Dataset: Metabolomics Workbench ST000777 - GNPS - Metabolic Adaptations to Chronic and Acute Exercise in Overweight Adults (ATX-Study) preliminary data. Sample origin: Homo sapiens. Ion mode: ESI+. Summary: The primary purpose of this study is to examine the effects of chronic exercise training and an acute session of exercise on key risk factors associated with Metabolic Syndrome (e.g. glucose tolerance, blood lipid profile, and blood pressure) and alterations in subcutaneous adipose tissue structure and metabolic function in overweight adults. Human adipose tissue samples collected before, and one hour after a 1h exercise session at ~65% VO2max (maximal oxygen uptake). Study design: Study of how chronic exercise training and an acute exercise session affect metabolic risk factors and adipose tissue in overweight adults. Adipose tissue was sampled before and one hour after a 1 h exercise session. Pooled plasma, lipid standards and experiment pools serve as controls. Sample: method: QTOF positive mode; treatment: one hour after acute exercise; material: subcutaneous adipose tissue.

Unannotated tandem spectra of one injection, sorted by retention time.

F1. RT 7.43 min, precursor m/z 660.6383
<pre>
135.119 : 3
161.130 : 3
163.144 : 3
245.229 : 4
271.235 : 5
289.257 : 9
308.292 : 13
311.250 : 4
313.275 : 11
314.276 : 9
315.280 : 7
335.261 : 6
336.324 : 6
337.274 : 55
339.290 : 11
353.349 : 6
361.265 : 4
363.290 : 57
365.305 : 12
389.268 : 4
389.305 : 3
437.354 : 7
625.511 : 62
643.522 : 100
660.638 : 81
</pre>

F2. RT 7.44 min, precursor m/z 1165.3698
<pre>
725.500 : 6
725.528 : 4
784.582 : 100
882.060 : 4
1165.365 : 77
</pre>

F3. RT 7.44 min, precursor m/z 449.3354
<pre>
59.063 : 32
59.083 : 4
449.337 : 100
</pre>

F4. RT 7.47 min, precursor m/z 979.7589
<pre>
413.265 : 75
587.554 : 5
589.479 : 100
589.564 : 26
</pre>

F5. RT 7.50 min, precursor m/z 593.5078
<pre>
263.262 : 28
311.257 : 20
313.279 : 31
337.268 : 82
337.296 : 5
339.281 : 21
339.299 : 26
575.517 : 100
575.550 : 7
593.516 : 79
</pre>

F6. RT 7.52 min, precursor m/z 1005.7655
<pre>
413.266 : 32
615.496 : 100
1005.769 : 35
</pre>

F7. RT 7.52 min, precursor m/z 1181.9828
<pre>
589.478 : 29
589.557 : 4
615.495 : 100
1181.985 : 20
</pre>

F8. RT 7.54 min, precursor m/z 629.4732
<pre>
541.410 : 6
629.469 : 100
</pre>

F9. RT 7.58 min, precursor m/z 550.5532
<pre>
221.077 : 3
266.284 : 35
281.040 : 11
284.296 : 22
489.269 : 2
490.250 : 26
532.543 : 32
532.565 : 5
550.552 : 100
</pre>

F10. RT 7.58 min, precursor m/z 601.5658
<pre>
123.117 : 2
133.089 : 1
135.114 : 1
339.301 : 1
384.321 : 1
415.252 : 2
416.255 : 3
462.427 : 1
528.474 : 11
584.537 : 3
601.561 : 100
</pre>

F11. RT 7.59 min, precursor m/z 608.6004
<pre>
218.103 : 4
384.147 : 21
439.205 : 25
440.201 : 42
440.219 : 9
495.274 : 23
496.271 : 100
531.421 : 28
551.331 : 10
552.321 : 88
552.349 : 5
591.368 : 20
</pre>

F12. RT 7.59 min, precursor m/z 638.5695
<pre>
311.300 : 3
337.271 : 13
338.276 : 9
339.279 : 13
339.294 : 4
340.236 : 1
340.292 : 15
341.296 : 12
603.519 : 38
621.498 : 1
621.536 : 7
621.566 : 3
621.595 : 2
638.565 : 100
</pre>
